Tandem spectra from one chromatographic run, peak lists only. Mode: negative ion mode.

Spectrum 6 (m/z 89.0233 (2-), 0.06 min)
(89.0235,1000) / (71.0130,22) / (87.0074,15)

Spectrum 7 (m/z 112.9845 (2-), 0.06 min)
(68.9947,1000) / (112.9848,90)

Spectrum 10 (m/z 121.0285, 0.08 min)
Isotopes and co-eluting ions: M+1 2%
(121.0287,1000) / (108.0204,16) / (107.8841,11) / (84.9248,10) / (93.0328,10) / (88.9852,9) / (58.9402,9) / (97.9024,8) / (95.0121,7) / (77.9473,7)

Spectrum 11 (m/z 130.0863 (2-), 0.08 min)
(130.0865,1000) / (133.0925,13) / (77.7056,11) / (81.2172,11) / (102.8061,10) / (84.8854,10) / (107.8893,10) / (58.9406,10) / (81.2110,10) / (84.9528,9) / (84.9286,9) / (54.1312,9) / (117.1468,9) / (84.7766,8) / (77.9496,8) / (88.9849,8) / (77.4935,8) / (70.7029,8) / (100.9602,8) / (64.4208,8) / (77.7225,8) / (88.9211,8) / (88.7978,8) / (56.5892,7) / (52.4735,7)

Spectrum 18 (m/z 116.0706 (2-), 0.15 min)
(116.0708,1000) / (107.8898,24) / (121.7929,20) / (77.9469,20) / (86.3702,19) / (133.1530,18) / (97.9198,17) / (77.8850,16) / (70.7016,15) / (74.4796,14) / (108.1351,14) / (133.1634,14) / (55.0123,14) / (60.2637,14) / (53.6652,14) / (51.2087,13) / (55.5698,12)

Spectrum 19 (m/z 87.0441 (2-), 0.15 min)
(87.0441,1000) / (77.0677,24) / (77.9471,19) / (84.2948,18) / (70.7006,17) / (84.2444,16) / (76.8594,15) / (84.3175,15) / (80.5881,15) / (64.4194,15) / (52.5277,14) / (54.0546,13) / (72.0310,13)

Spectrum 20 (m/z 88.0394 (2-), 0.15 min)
(88.0395,1000) / (80.4115,14) / (84.1568,14) / (76.9934,14) / (92.3111,14) / (80.4533,13) / (92.3046,13) / (76.9548,12) / (84.1512,12) / (84.1068,11) / (107.0549,11) / (84.0750,11) / (84.1455,11) / (80.4165,10) / (80.3817,10) / (80.4259,10) / (73.7160,9) / (86.3638,9) / (80.4307,9) / (73.7205,9) / (101.6159,9) / (73.6270,9) / (60.1156,8) / (54.1289,8) / (71.8940,8)

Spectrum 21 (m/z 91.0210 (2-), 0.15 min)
(74.9897,1000) / (93.0004,709) / (59.0128,192) / (91.0212,184) / (59.9662,99) / (75.9611,45)

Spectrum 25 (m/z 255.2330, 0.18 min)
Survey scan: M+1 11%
(255.2334,1000)

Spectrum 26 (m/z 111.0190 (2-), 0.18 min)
(111.0191,1000) / (121.7954,43) / (80.1586,33) / (77.9490,32) / (83.8419,31) / (107.8864,28) / (96.2307,28) / (61.2579,27) / (77.2972,26) / (104.5485,26) / (83.8623,25) / (70.3830,25) / (80.1358,25) / (70.7012,25) / (70.4550,24)

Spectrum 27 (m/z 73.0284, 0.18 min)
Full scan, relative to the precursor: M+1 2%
(73.0285,1000) / (71.0783,7)

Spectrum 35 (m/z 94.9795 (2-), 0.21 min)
(76.9690,1000) / (94.9797,445)

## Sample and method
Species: Homo sapiens
Instrument: Thermo Q Exactive HF hybrid Orbitrap
Time: infancy
Clinical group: not peanut allergic (tolerant)
Material: feces
Sample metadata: chromatography: HILIC; SeQuant ZIC-pHILIC (150 x 2.1 mm,5um); allergic infant: Tolerant infant
Title: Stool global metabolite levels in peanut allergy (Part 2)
